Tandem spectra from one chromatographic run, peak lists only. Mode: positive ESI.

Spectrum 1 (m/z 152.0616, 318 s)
103.054 1
127.054 1
145.064 2
146.068 1
150.046 1
152.062 100

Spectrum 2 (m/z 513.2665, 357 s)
123.041 36
137.057 21
179.104 15
181.083 41
183.063 16
193.083 12
195.099 36
209.078 51
211.094 12
223.093 13
237.109 13
251.124 19
255.120 23
267.120 100
281.134 28
295.150 22
325.160 48
339.176 18
341.155 14
381.187 30
383.205 15
513.261 61

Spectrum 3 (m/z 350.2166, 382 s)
53.075 42
64.994 40
97.065 92
113.060 100
120.162 41
156.177 47
160.949 44
171.020 48
212.805 49
242.264 54
274.817 43
292.123 52
332.156 92

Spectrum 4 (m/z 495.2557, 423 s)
123.041 88
137.057 46
181.084 51
193.083 81
195.099 37
209.078 100
221.115 36
223.093 59
235.129 45
237.109 41
249.110 44
251.089 41
251.124 76
265.105 36
267.120 78
281.135 47
307.151 44
323.145 69
335.182 32
365.193 32
381.187 47
435.238 58

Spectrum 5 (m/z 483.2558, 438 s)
123.041 100
137.057 39
181.083 79
193.083 24
195.099 38
197.078 26
209.078 16
223.093 28
235.130 28
237.109 62
239.089 18
251.125 34
253.139 17
255.119 22
295.151 58
309.165 16
311.144 21
335.180 17
351.175 18
351.213 17
353.192 22
423.274 23

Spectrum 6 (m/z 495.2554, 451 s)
123.041 100
177.088 48
181.083 36
193.083 73
205.083 38
209.078 85
223.094 56
235.130 63
237.108 44
249.110 60
251.089 46
251.124 58
263.126 40
265.104 43
267.121 69
277.140 38
281.135 58
307.152 77
323.146 47
365.193 37
375.215 58
435.235 51

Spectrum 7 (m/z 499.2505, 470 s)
123.041 100
137.057 52
139.073 13
179.067 13
181.083 69
183.062 20
193.083 16
195.099 35
197.078 39
223.094 13
235.130 29
237.109 32
251.125 32
253.104 32
253.140 17
255.120 40
293.139 14
293.170 18
295.151 31
309.165 23
353.193 13
369.185 33

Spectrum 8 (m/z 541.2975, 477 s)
123.041 100
137.057 52
177.088 56
179.104 27
181.083 91
183.062 36
193.083 25
195.098 75
197.078 35
221.114 26
223.093 33
235.130 75
237.110 53
239.125 32
251.126 34
253.139 33
255.120 51
293.173 43
295.152 55
309.170 22
335.184 26
353.193 30

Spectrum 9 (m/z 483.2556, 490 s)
123.041 100
137.057 46
177.088 40
179.104 17
181.083 59
183.062 20
195.098 40
197.078 41
235.130 40
237.109 72
237.143 26
239.088 38
253.140 17
255.120 45
277.139 22
291.155 17
293.170 18
295.150 68
295.185 25
309.164 22
311.145 17
351.174 18

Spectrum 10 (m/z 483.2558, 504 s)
123.041 100
137.057 46
139.073 17
177.088 84
179.104 15
181.083 39
183.062 41
191.103 21
195.099 23
197.078 21
235.130 57
237.109 90
237.144 26
255.119 60
277.140 28
277.176 19
291.156 27
293.172 20
295.152 42
295.188 22
309.204 16
351.178 28

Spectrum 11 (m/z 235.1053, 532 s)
111.053 22
151.039 57
152.042 3
235.106 100

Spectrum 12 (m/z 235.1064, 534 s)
111.053 18
151.039 46
235.106 100

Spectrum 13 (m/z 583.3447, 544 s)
123.041 89
137.057 32
177.088 33
181.083 74
195.099 39
197.078 28
221.115 28
223.094 23
235.130 92
237.110 45
237.146 23
239.124 30
255.121 35
277.176 25
279.156 37
293.172 100
337.198 38
337.234 23
351.213 55
395.239 23
411.234 23
583.338 36

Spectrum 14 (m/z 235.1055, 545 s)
111.053 17
151.039 45
235.106 100

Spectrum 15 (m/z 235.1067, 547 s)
111.053 17
151.039 47
235.106 100

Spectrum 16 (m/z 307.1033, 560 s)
116.957 6
153.102 63
154.105 6
155.108 6
169.079 16
170.083 9
171.075 100
307.104 88

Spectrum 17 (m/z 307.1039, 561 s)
116.957 6
153.102 62
154.105 5
155.108 6
169.079 17
170.083 9
171.075 100
307.104 92

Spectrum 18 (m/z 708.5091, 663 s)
439.201 9
495.264 100
551.326 91
607.390 30

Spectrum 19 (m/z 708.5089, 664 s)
439.202 8
495.265 95
551.327 100
607.389 34
663.451 5

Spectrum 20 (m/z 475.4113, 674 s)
362.195 9
363.198 13
417.369 40
419.261 3
475.411 100

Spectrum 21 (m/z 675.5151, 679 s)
123.041 13
137.056 12
153.051 9
181.083 9
193.083 17
209.078 17
221.078 9
487.406 22
503.406 12
505.423 9
527.481 15
545.454 9
559.425 8
561.445 10
573.441 8
575.464 12
587.510 13
601.479 25
613.522 11
615.495 51
657.511 15
675.523 100

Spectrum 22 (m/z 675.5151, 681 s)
123.041 25
137.056 28
153.052 20
181.082 32
193.083 42
209.078 56
251.125 21
267.120 21
431.386 18
487.411 26
489.424 20
503.408 39
527.482 36
543.434 28
573.447 22
575.459 23
587.542 58
601.477 49
613.551 34
615.496 100
617.468 22
657.541 43

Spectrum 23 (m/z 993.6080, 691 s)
65.039 2
147.065 3
189.893 2
197.836 2
201.112 5
264.210 2
265.177 2
293.933 2
313.236 9
314.241 2
401.213 3
481.274 19
482.277 4
535.322 18
536.322 4
636.925 2
681.378 12
682.379 5
735.413 5
881.467 3
882.463 3
993.607 100

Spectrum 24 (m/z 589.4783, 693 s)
109.100 6
123.041 62
123.115 5
137.057 15
153.051 6
177.087 6
181.083 25
193.081 5
195.097 10
385.173 5
417.370 16
431.384 78
459.412 7
473.392 13
475.407 6
487.411 16
489.427 41
499.444 6
515.441 58
529.458 100
531.430 21
571.457 11

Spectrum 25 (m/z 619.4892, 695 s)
111.004 28
123.042 38
137.057 49
165.087 24
181.082 26
183.061 33
193.082 20
251.123 22
291.192 18
333.236 21
417.329 19
447.377 16
487.411 71
499.405 18
501.427 44
503.405 52
517.423 52
531.499 23
541.451 28
545.453 59
559.466 100
561.443 18

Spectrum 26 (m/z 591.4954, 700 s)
123.041 12
165.087 4
181.082 16
221.150 4
389.336 5
431.383 6
459.414 12
473.431 100
475.412 11
489.427 17
515.439 5
517.458 40
531.472 66
533.441 8
573.491 5
591.504 31

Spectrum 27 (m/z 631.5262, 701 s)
82.111 3
109.100 3
123.115 6
153.051 7
193.082 7
207.134 5
249.180 8
291.226 4
333.274 4
375.317 4
417.366 8
473.419 3
475.411 5
489.421 8
529.449 6
543.466 8
557.489 26
563.394 4
571.504 69
573.484 23
613.477 7
631.526 100

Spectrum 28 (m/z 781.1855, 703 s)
84.975 4
107.999 4
112.103 4
123.041 14
137.057 4
139.073 4
160.020 4
181.082 6
181.235 4
197.078 7
207.134 4
248.909 4
290.144 4
347.056 4
349.803 4
390.459 4
442.938 4
571.492 5
575.417 4
665.006 5
700.477 5
781.184 100

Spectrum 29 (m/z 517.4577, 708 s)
459.416 34
517.456 100

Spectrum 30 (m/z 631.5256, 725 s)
69.965 5
95.082 5
123.041 24
137.056 6
165.088 12
181.085 6
199.150 5
290.949 5
395.088 5
450.285 5
459.418 22
473.430 11
504.771 5
515.442 10
517.461 20
531.471 15
542.978 5
557.492 22
569.519 14
571.505 53
573.478 38
631.533 100

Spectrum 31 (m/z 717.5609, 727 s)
109.101 7
123.041 11
169.047 8
179.068 10
181.083 7
193.084 10
195.099 23
209.079 11
235.129 7
439.342 8
461.321 24
475.340 7
489.354 17
523.471 9
545.448 12
569.521 14
571.500 14
639.519 10
643.526 7
655.595 8
657.535 21
717.565 100

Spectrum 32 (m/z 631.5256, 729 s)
58.006 8
123.041 55
150.051 8
153.051 14
179.104 14
181.083 13
257.771 8
277.216 8
326.184 9
453.031 8
459.416 19
473.433 42
515.440 19
529.453 16
531.470 28
557.488 44
569.518 16
571.504 100
573.481 29
578.520 13
601.196 8
613.512 15

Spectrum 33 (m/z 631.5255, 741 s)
62.028 7
123.041 73
137.056 44
181.082 28
303.228 11
324.061 8
359.898 9
429.369 12
439.192 8
440.201 8
459.414 19
473.433 35
477.171 7
499.441 16
501.457 20
515.440 12
529.456 34
531.470 8
557.486 75
571.504 100
573.474 20
613.532 19

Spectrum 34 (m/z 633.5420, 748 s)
123.041 16
181.083 11
213.887 4
305.245 7
347.292 9
428.928 4
431.382 8
459.419 5
473.429 8
501.461 13
515.478 100
517.460 7
531.472 34
559.501 22
573.520 55
633.542 17

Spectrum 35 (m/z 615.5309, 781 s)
54.054 12
89.059 41
99.036 14
103.991 16
115.859 15
133.085 36
172.926 15
274.730 15
297.067 16
298.366 16
509.242 17
557.486 100

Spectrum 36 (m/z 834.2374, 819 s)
91.057 32
149.044 24
167.055 50
168.056 13
221.084 16
225.042 31
239.094 84
240.096 26
241.092 24
285.008 18
299.061 100
300.061 34
301.058 47
344.975 14
355.068 83
356.068 51
357.067 58
359.028 43
360.028 22
361.026 34
373.079 15
375.077 14

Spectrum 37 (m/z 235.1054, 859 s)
111.053 16
151.038 50
235.106 100

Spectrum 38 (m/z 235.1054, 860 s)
111.053 17
151.038 48
235.106 100

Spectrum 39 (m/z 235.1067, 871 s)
111.053 17
151.038 51
235.106 100

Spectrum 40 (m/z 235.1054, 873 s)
111.053 17
151.038 51
235.105 100

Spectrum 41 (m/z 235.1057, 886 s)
111.053 19
151.038 49
235.106 100

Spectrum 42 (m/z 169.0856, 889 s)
59.087 3
81.069 13
95.085 5
109.064 62
111.044 10
123.080 48
127.075 19
139.110 3
141.054 7
141.090 14
151.075 21
155.970 3
169.087 100

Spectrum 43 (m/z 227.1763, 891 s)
100.111 69
123.080 3
209.164 43
227.175 100

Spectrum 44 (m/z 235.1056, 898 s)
111.053 17
151.038 45
235.106 100

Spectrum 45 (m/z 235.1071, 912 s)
111.053 15
151.038 48
217.083 2
235.106 100

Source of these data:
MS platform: LTQ Orbitrap Elite
Study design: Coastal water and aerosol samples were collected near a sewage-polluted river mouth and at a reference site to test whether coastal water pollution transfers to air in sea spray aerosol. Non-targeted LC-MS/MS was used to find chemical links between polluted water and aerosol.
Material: sea spray aerosol on filter
Run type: standard
Dataset: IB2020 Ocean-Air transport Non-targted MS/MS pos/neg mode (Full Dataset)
